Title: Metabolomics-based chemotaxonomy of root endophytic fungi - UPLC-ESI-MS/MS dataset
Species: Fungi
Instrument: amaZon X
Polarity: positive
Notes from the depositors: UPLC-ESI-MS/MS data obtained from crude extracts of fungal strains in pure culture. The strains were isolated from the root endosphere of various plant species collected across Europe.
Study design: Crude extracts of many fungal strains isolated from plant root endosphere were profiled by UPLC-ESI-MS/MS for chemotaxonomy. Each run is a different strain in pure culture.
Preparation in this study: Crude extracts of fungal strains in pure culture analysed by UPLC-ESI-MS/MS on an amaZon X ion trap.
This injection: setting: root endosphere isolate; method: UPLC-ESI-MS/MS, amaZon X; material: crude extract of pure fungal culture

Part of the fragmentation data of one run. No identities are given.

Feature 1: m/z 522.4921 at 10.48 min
504.304 (100), 184.027 (96), 505.296 (33), 383.004 (4), 185.112 (4)

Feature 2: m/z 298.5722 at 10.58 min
261.147 (100), 112.991 (66), 278.147 (49), 264.147 (37), 140.991 (29), 280.896 (28), 123.113 (26), 279.240 (26), 229.053 (23), 127.147 (20), 223.209 (20), 186.926 (15), 227.173 (8)

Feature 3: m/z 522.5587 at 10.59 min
504.307 (100), 184.038 (29), 505.325 (27), 506.307 (5)

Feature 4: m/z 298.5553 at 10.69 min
279.159 (100), 280.177 (22), 158.171 (20), 270.959 (15), 141.050 (13), 263.272 (13), 186.990 (10), 244.179 (9), 151.031 (8), 281.155 (8), 253.116 (8), 250.303 (7), 201.116 (6), 213.084 (6), 112.842 (5), 279.929 (5), 270.240 (5), 234.974 (5), 242.960 (4), 105.053 (4)

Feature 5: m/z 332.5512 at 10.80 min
240.243 (100), 241.283 (35), 275.928 (10), 296.092 (10), 227.209 (8), 313.054 (8), 161.022 (6), 271.242 (6), 215.990 (4)

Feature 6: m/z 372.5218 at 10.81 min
283.122 (100), 116.128 (52), 310.152 (43), 354.243 (37), 355.260 (36), 300.372 (32), 268.208 (30), 320.272 (24), 335.268 (22), 329.147 (22), 352.834 (21), 353.741 (20), 238.178 (20), 171.105 (19), 297.053 (18), 299.272 (16), 175.115 (16), 328.022 (14), 319.397 (14), 348.180 (11), 245.053 (11), 355.682 (11), 310.348 (10), 222.960 (9), 337.022 (8), 301.209 (8), 338.397 (6), 194.991 (6)

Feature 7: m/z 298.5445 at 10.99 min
279.172 (100), 268.249 (63), 280.115 (25), 270.334 (22), 271.302 (21), 278.179 (20), 186.834 (15), 269.179 (15), 192.083 (12), 261.147 (10), 278.710 (6), 239.958 (5)

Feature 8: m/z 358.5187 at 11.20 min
340.351 (100), 296.341 (20), 341.334 (17), 339.213 (11), 102.075 (6), 106.136 (6), 314.342 (5), 297.367 (4)

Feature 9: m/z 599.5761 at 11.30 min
583.338 (100), 344.198 (23), 582.406 (19), 555.264 (16), 415.250 (16), 584.347 (15), 257.149 (10), 556.259 (10), 511.145 (8), 580.473 (6), 581.409 (6), 512.235 (6), 345.198 (6), 539.421 (6), 327.182 (5), 493.085 (5), 467.112 (5), 423.152 (5), 416.177 (5), 363.387 (5), 283.164 (4), 588.751 (4), 302.303 (4), 177.037 (4), 258.243 (4)

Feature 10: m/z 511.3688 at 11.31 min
495.396 (100), 327.159 (90), 494.299 (43), 467.187 (40), 255.104 (26), 493.353 (26), 383.262 (22), 477.307 (21), 377.352 (21), 226.904 (19), 177.087 (19), 213.004 (19), 405.175 (19), 413.048 (18), 171.059 (18), 491.228 (17), 424.239 (16), 465.838 (16), 361.099 (15), 447.231 (14), 423.162 (13), 343.144 (13), 449.164 (13), 492.268 (13), 507.053 (12), 417.165 (12), 318.272 (11), 380.150 (11)

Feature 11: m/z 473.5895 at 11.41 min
447.241 (100), 334.680 (70), 454.383 (66), 317.711 (64), 318.334 (62), 175.928 (62), 437.302 (59), 226.044 (59), 389.366 (56), 455.179 (56), 272.147 (55), 408.366 (55), 358.272 (54), 455.525 (54), 358.654 (50), 456.300 (50), 309.928 (47), 203.022 (39), 429.335 (37), 307.241 (37), 454.076 (37), 395.334 (36), 315.241 (35), 327.147 (34), 423.256 (34), 317.339 (34), 275.209 (33), 465.024 (33)

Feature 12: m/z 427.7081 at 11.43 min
409.292 (100), 365.168 (98), 366.169 (71), 408.301 (35), 410.319 (31), 391.203 (27), 303.272 (27), 285.179 (24), 175.048 (20), 407.210 (16), 239.071 (15), 339.204 (15), 283.141 (15), 281.178 (15), 363.326 (14), 282.056 (14), 307.233 (14), 325.233 (14), 173.063 (12), 267.140 (11), 381.297 (11), 241.144 (10), 147.107 (10), 327.237 (9), 299.112 (8), 321.199 (8), 286.123 (8), 249.120 (8)

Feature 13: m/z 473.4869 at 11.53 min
455.302 (100), 454.262 (59), 456.275 (36), 464.089 (26), 465.274 (25), 437.325 (24), 464.701 (24), 425.997 (22), 411.326 (20), 401.192 (18), 457.218 (16), 464.311 (15), 407.965 (14), 453.059 (14), 442.303 (12), 412.188 (12), 426.332 (11), 377.293 (11), 385.350 (11), 430.264 (11), 326.209 (11), 410.068 (10), 462.691 (10), 428.291 (10), 373.238 (10), 382.335 (10), 413.276 (9), 347.113 (9)

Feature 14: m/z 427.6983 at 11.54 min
409.278 (100), 303.188 (53), 408.207 (32), 391.240 (30), 285.110 (25), 381.244 (19), 283.166 (17), 410.246 (16), 324.349 (15), 304.198 (15), 366.263 (13), 392.225 (13), 339.181 (11), 301.141 (11), 267.191 (11), 309.226 (11), 219.068 (10), 321.240 (9), 327.167 (9), 382.341 (8), 227.195 (8), 175.113 (8), 302.146 (7), 191.150 (7), 346.132 (7), 151.096 (7), 231.147 (6), 364.172 (6)

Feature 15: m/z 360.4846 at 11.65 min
268.276 (100), 340.355 (33), 341.326 (22), 269.272 (17)

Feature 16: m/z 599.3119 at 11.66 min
555.262 (100), 415.236 (77), 580.366 (30), 537.183 (26), 467.250 (23), 582.346 (20), 220.998 (20), 416.206 (19), 556.271 (19), 583.390 (18), 564.224 (16), 597.221 (16), 418.303 (15), 301.136 (15), 554.203 (15), 430.147 (14), 243.118 (12), 264.961 (12), 493.266 (12), 450.262 (11), 570.584 (11), 355.137 (11), 371.223 (11), 408.459 (10), 519.343 (10), 330.871 (10), 509.357 (10), 579.228 (10)

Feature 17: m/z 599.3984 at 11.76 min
555.206 (100), 415.166 (50), 384.218 (41), 286.953 (38), 556.299 (34), 580.211 (30), 423.204 (30), 554.394 (29), 511.281 (28), 415.349 (27), 413.184 (26), 537.166 (25), 563.586 (24), 582.329 (24), 473.678 (24), 383.680 (22), 449.091 (22), 383.272 (22), 421.202 (21), 569.178 (21), 371.163 (20), 579.428 (19), 177.147 (18), 500.970 (17), 467.230 (17), 338.273 (16), 384.712 (16), 570.928 (15)

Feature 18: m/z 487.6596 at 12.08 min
199.053 (100), 304.991 (78), 429.164 (75), 442.272 (53), 477.732 (50), 407.423 (48), 390.022 (46), 441.190 (45), 375.147 (43), 427.178 (42), 355.397 (40), 444.241 (40), 341.022 (38), 255.085 (36), 222.084 (34), 305.221 (33), 206.084 (32), 377.178 (31), 261.022 (30), 469.304 (30), 425.397 (29), 306.272 (27), 461.835 (27), 429.337 (23), 467.083 (20), 234.833 (18), 463.837 (17), 443.333 (13)

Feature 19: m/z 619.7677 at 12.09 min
332.127 (100), 560.232 (41), 391.074 (33), 389.095 (32), 578.151 (27), 575.361 (23), 487.291 (22), 559.893 (21), 390.173 (21), 392.117 (21), 519.106 (19), 600.340 (19), 333.044 (17), 330.051 (17), 499.302 (15), 574.310 (14), 582.120 (14), 576.207 (14), 561.421 (13), 532.409 (13), 587.313 (11), 601.394 (11), 560.928 (10), 206.958 (10), 533.145 (10), 594.069 (10), 181.928 (9), 437.148 (9)

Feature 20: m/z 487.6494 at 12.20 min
470.362 (100), 469.232 (19), 407.062 (18), 330.097 (14), 468.269 (14), 453.464 (13), 393.303 (13), 335.146 (12), 297.147 (12), 471.206 (11), 432.211 (10), 410.393 (9), 467.175 (9), 305.012 (9), 427.208 (9), 440.488 (9), 444.251 (8), 307.160 (8), 222.087 (8), 441.227 (8), 248.203 (8), 466.272 (8), 391.147 (8), 401.320 (7), 474.710 (7), 388.120 (7), 387.663 (7), 434.428 (6)

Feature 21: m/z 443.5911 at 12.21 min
425.271 (100), 427.245 (59), 423.323 (49), 424.331 (32), 399.402 (26), 315.160 (24), 426.280 (23), 409.235 (21), 407.299 (20), 301.022 (15), 300.175 (13), 412.331 (13), 413.320 (13), 261.098 (13), 337.210 (11), 274.206 (11), 316.115 (11), 299.133 (11), 318.157 (10), 405.283 (10), 421.120 (10), 379.210 (10), 359.154 (10), 410.398 (10), 311.191 (10), 255.229 (10), 398.367 (10), 408.459 (9)

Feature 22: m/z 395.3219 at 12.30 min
311.197 (100), 377.304 (98), 293.170 (45), 269.141 (38), 251.134 (24), 307.191 (20), 378.322 (19), 312.212 (16), 325.243 (15), 252.169 (12), 283.216 (8), 294.243 (8), 213.164 (7), 227.135 (7), 241.222 (7), 237.104 (7), 297.236 (7), 375.282 (7), 211.150 (7), 271.129 (6), 335.194 (6), 201.098 (6), 253.278 (5), 267.131 (5), 270.192 (5), 337.186 (5), 308.211 (4), 195.158 (4)

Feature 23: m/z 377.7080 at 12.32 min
171.089 (100), 159.076 (72), 253.150 (58), 157.075 (49), 197.105 (42), 293.163 (40), 251.129 (27), 211.117 (21), 199.163 (17), 142.080 (16), 209.125 (14), 237.064 (13), 198.133 (12), 183.085 (11), 171.947 (10), 158.088 (9), 155.042 (9), 294.221 (9), 223.106 (9), 213.273 (9), 185.041 (8), 335.193 (8), 265.181 (8), 297.253 (7), 292.154 (7), 252.141 (7), 195.082 (7), 309.239 (7)

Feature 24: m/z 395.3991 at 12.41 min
377.315 (100), 311.198 (63), 293.232 (25), 269.142 (17), 307.148 (16), 376.303 (14), 251.135 (13), 325.174 (13), 378.313 (12), 337.260 (8), 338.089 (8), 297.229 (8), 185.051 (8), 335.309 (8), 225.104 (7), 197.200 (7), 253.170 (7), 223.079 (6), 375.306 (6), 201.160 (6), 252.227 (5), 309.105 (5), 344.055 (5), 292.146 (4), 271.106 (4), 312.111 (4), 270.089 (4), 367.274 (4)

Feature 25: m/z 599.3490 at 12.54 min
462.221 (100), 555.286 (95), 581.174 (51), 580.140 (37), 535.455 (30), 463.216 (30), 582.402 (29), 554.523 (28), 511.193 (28), 264.081 (28), 493.266 (26), 460.077 (26), 443.352 (25), 561.417 (25), 430.179 (25), 283.139 (24), 175.147 (24), 293.195 (23), 410.049 (20), 434.209 (20), 564.297 (20), 435.251 (19), 449.299 (19), 297.891 (18), 449.053 (18), 335.030 (18), 461.158 (17), 199.120 (17)

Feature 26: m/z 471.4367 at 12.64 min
391.240 (100), 142.914 (57), 351.345 (37), 392.294 (32), 383.182 (10), 303.143 (10), 347.164 (7), 453.452 (6), 329.147 (6), 452.158 (5), 455.426 (5), 403.428 (5), 367.210 (5)

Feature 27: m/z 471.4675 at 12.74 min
397.307 (100), 413.298 (69), 391.282 (31), 398.308 (31), 454.260 (28), 414.341 (18), 425.286 (18), 453.314 (15), 427.234 (13), 441.325 (10), 411.267 (10), 452.261 (10), 392.242 (8), 436.361 (7), 444.150 (6), 455.374 (6), 435.346 (5), 261.101 (5), 399.241 (5), 429.183 (5), 363.283 (5), 468.378 (4), 275.022 (4), 192.084 (4), 142.920 (4), 324.848 (4), 297.180 (4), 329.125 (4)

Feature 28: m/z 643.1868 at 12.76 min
625.341 (100), 626.377 (35), 415.175 (31), 599.265 (25), 623.272 (20), 600.313 (15), 537.348 (12), 556.228 (11), 590.370 (11), 624.297 (10), 581.225 (10), 511.290 (9), 598.317 (8), 632.355 (7), 641.260 (6), 597.146 (6), 343.246 (6), 387.140 (6), 640.354 (6), 555.371 (6), 405.118 (5), 487.107 (5), 349.264 (5), 485.257 (5), 627.330 (5), 327.193 (5), 309.100 (5), 391.210 (5)

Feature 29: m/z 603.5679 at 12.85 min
601.303 (100), 584.292 (99), 393.170 (82), 483.283 (63), 502.444 (61), 384.178 (55), 345.022 (55), 453.241 (52), 480.741 (52), 553.249 (50), 517.491 (47), 452.403 (43), 589.616 (40), 473.210 (40), 587.272 (39), 572.299 (39), 545.178 (39), 562.460 (36), 303.084 (35), 375.116 (34), 541.464 (34), 463.116 (34), 416.178 (32), 426.241 (32), 585.329 (32), 177.147 (29), 390.709 (29), 439.272 (28)

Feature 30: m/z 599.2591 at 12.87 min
581.344 (100), 582.365 (33), 599.259 (27), 371.117 (17), 555.266 (11), 299.098 (7), 265.110 (5), 342.760 (5), 580.903 (4), 343.179 (4), 372.253 (4)

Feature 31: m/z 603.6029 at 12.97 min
483.323 (100), 484.384 (21), 584.271 (13), 523.306 (10), 601.150 (10), 524.408 (9), 348.257 (9), 585.320 (8), 499.473 (7), 218.776 (7), 593.022 (7), 331.029 (7), 586.215 (7), 575.428 (6), 580.308 (6), 238.840 (6), 393.098 (6), 472.324 (6), 349.272 (5), 568.178 (5), 527.445 (5), 411.371 (5), 375.147 (4), 463.277 (4), 508.397 (4), 407.022 (4), 265.055 (4), 420.491 (4)

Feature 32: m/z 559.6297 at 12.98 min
555.235 (100), 439.324 (92), 479.261 (43), 440.329 (20), 556.226 (19), 480.295 (18), 350.140 (15), 517.141 (15), 543.289 (13), 540.168 (12), 542.548 (12), 319.116 (11), 557.198 (11), 540.342 (10), 269.115 (10), 557.382 (10), 549.897 (10), 541.219 (10), 519.340 (9), 515.334 (8), 348.987 (8), 317.116 (7), 386.303 (7), 441.396 (7), 469.265 (7), 455.168 (6), 523.277 (6), 392.169 (5)

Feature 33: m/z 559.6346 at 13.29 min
515.341 (100), 515.652 (89), 287.053 (81), 543.272 (71), 516.315 (62), 348.022 (53), 440.084 (53), 500.334 (49), 439.262 (41), 479.085 (41), 349.169 (34), 350.084 (32), 259.896 (26), 344.115 (24), 487.272 (23), 540.459 (22), 497.334 (21), 218.022 (20), 541.490 (14), 483.395 (13), 476.580 (10), 482.428 (8), 555.267 (4)

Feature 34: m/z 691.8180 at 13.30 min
571.361 (100), 572.422 (37), 690.299 (15), 650.362 (9), 672.372 (8), 527.321 (8), 689.299 (8), 573.385 (7), 611.401 (6), 481.245 (6), 671.263 (5), 637.241 (5), 546.241 (5), 655.209 (4), 587.170 (4)

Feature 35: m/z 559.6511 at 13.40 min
439.360 (100), 551.320 (95), 439.827 (35), 542.202 (30), 548.796 (28), 538.206 (24), 549.416 (23), 413.773 (20), 493.272 (19), 467.053 (19), 391.114 (19), 419.271 (18), 551.719 (18), 516.167 (17), 472.407 (17), 540.290 (17), 529.205 (16), 232.084 (16), 481.272 (16), 209.803 (15), 515.254 (14), 543.495 (14), 522.152 (14), 456.116 (14), 352.303 (14), 353.272 (14), 541.377 (13), 401.178 (12)

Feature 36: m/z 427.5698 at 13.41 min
410.344 (100), 409.280 (92), 396.991 (48), 392.375 (47), 368.303 (35), 410.489 (33), 326.178 (31), 380.209 (29), 378.272 (29), 411.285 (25), 408.044 (24), 341.147 (23), 408.310 (22), 314.710 (20), 285.207 (20), 151.174 (18), 369.960 (18), 282.120 (18), 343.209 (15), 269.209 (15), 307.990 (13), 410.962 (13), 255.116 (12), 229.116 (11), 285.025 (11), 188.929 (11), 356.178 (10), 382.115 (10)

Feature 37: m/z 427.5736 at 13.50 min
409.332 (100), 410.354 (40), 285.163 (30), 367.339 (25), 384.299 (24), 411.322 (21), 407.250 (18), 355.240 (16), 381.207 (14), 149.123 (13), 215.151 (12), 392.421 (11), 217.197 (11), 191.092 (11), 283.127 (11), 309.200 (10), 205.137 (10), 408.237 (10), 161.123 (9), 227.147 (8), 187.067 (8), 391.132 (8), 275.156 (8), 229.165 (8), 369.180 (7), 243.170 (7), 373.311 (7), 267.157 (7)

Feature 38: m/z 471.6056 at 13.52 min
467.195 (100), 424.211 (53), 452.238 (53), 453.269 (52), 188.083 (48), 339.040 (43), 463.214 (41), 335.159 (39), 449.257 (35), 427.239 (32), 451.370 (32), 420.256 (31), 454.362 (30), 397.224 (30), 425.204 (29), 451.187 (28), 285.245 (26), 414.680 (26), 393.361 (25), 341.248 (22), 361.209 (22), 351.113 (21), 365.366 (21), 213.099 (20), 330.265 (19), 366.805 (18), 441.230 (18), 288.178 (18)

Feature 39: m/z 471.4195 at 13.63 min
452.418 (100), 469.323 (80), 467.301 (75), 429.185 (57), 345.132 (51), 340.190 (50), 270.106 (46), 448.504 (44), 342.218 (44), 451.363 (40), 453.535 (40), 378.266 (39), 339.137 (39), 413.787 (39), 442.261 (38), 381.186 (36), 427.703 (36), 394.180 (35), 441.823 (35), 393.259 (34), 420.243 (33), 463.285 (33), 352.304 (31), 453.296 (31), 157.027 (31), 376.339 (31), 450.803 (30), 445.054 (29)

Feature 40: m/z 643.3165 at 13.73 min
463.269 (100), 462.253 (85), 624.258 (74), 462.711 (72), 625.382 (68), 463.773 (49), 599.287 (42), 606.291 (36), 624.429 (32), 337.249 (31), 626.347 (29), 600.221 (27), 511.351 (26), 465.188 (20), 641.157 (19), 464.333 (18), 499.272 (17), 633.470 (15), 467.223 (15), 367.236 (14), 366.291 (13), 609.490 (13), 469.280 (13), 627.116 (12), 359.313 (12), 432.074 (12), 604.378 (11), 341.273 (11)

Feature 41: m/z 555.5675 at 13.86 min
511.199 (100), 443.403 (90), 441.288 (89), 537.305 (70), 538.508 (56), 508.314 (55), 442.388 (39), 295.292 (36), 536.403 (36), 467.186 (32), 535.422 (30), 521.249 (29), 512.146 (26), 509.212 (25), 444.370 (24), 296.362 (23), 485.369 (22), 546.207 (22), 497.094 (21), 537.495 (20), 506.320 (19), 409.177 (19), 493.192 (19), 520.441 (16), 410.431 (16), 545.745 (16), 507.693 (15), 283.271 (14)

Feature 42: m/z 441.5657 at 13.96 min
235.106 (100), 189.159 (72), 423.399 (70), 159.091 (61), 196.939 (49), 287.296 (48), 233.089 (47), 219.202 (44), 217.068 (42), 424.381 (41), 328.149 (41), 177.124 (38), 215.075 (36), 309.223 (33), 147.042 (30), 337.152 (28), 247.169 (28), 261.182 (28), 259.117 (28), 271.254 (26), 241.144 (25), 282.345 (24), 269.219 (22), 255.115 (22), 243.023 (21), 149.117 (21), 406.453 (19), 422.287 (19)

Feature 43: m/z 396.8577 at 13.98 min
311.172 (100), 377.298 (88), 269.193 (30), 293.204 (23), 378.285 (22), 251.151 (22), 312.167 (20), 307.169 (14), 325.246 (14), 271.170 (13), 241.098 (10), 294.177 (8), 253.151 (7), 252.123 (6), 337.283 (6), 215.101 (5), 297.235 (5), 227.143 (5), 270.187 (5), 237.138 (5), 283.154 (4), 379.318 (4)

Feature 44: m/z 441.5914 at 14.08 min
423.323 (100), 424.305 (100), 425.286 (69), 422.303 (58), 315.211 (57), 235.136 (57), 199.008 (54), 287.170 (43), 200.070 (43), 187.101 (43), 198.064 (42), 217.050 (42), 185.041 (40), 405.334 (39), 231.055 (37), 397.310 (37), 201.126 (32), 207.073 (31), 275.079 (30), 233.122 (30), 298.035 (30), 189.938 (28), 270.209 (26), 215.051 (26), 147.058 (26), 327.996 (24), 412.372 (24), 173.107 (23)

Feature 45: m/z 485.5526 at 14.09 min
466.305 (100), 468.294 (86), 469.387 (62), 467.287 (62), 366.137 (61), 423.277 (52), 443.167 (48), 371.185 (47), 227.032 (46), 477.796 (45), 465.317 (45), 359.203 (42), 329.128 (42), 463.773 (40), 315.147 (35), 397.178 (33), 199.118 (31), 429.401 (31), 369.897 (30), 328.147 (29), 398.389 (29), 414.490 (29), 338.312 (29), 261.077 (28), 451.324 (28), 422.226 (28), 154.030 (27), 441.215 (27)

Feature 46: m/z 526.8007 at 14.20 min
270.263 (100), 300.307 (16), 271.225 (16), 282.204 (9), 508.499 (7)

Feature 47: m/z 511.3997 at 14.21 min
467.137 (100), 477.436 (64), 492.305 (62), 256.262 (61), 213.054 (58), 468.197 (57), 405.118 (56), 484.355 (49), 493.260 (48), 327.167 (45), 369.053 (45), 266.193 (44), 409.231 (44), 425.241 (41), 465.337 (40), 437.162 (40), 301.335 (40), 335.053 (40), 284.240 (40), 509.565 (37), 470.436 (36), 475.331 (35), 366.334 (34), 494.359 (33), 283.116 (32), 473.429 (29), 441.365 (29), 490.086 (29)

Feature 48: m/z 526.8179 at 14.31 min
270.251 (100), 271.243 (15), 300.242 (15), 282.344 (8), 508.492 (4)

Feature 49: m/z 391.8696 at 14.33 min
148.992 (100), 279.012 (29), 166.991 (21), 150.007 (14), 113.096 (7), 280.101 (5)

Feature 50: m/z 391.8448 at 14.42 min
149.013 (100), 279.034 (38), 166.997 (33), 150.030 (13), 289.121 (11), 113.063 (10), 259.985 (6), 268.176 (5), 280.022 (5), 375.329 (5), 261.061 (4)

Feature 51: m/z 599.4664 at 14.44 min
555.252 (100), 581.309 (47), 317.164 (33), 588.430 (29), 597.389 (28), 557.153 (27), 512.250 (27), 580.195 (27), 289.084 (24), 564.491 (23), 537.319 (23), 467.184 (23), 493.241 (22), 405.267 (22), 345.136 (21), 376.339 (20), 511.103 (19), 415.209 (18), 286.084 (18), 311.089 (17), 530.428 (17), 449.171 (17), 261.140 (17), 579.459 (17), 542.553 (17), 563.374 (17), 467.431 (17), 259.031 (17)
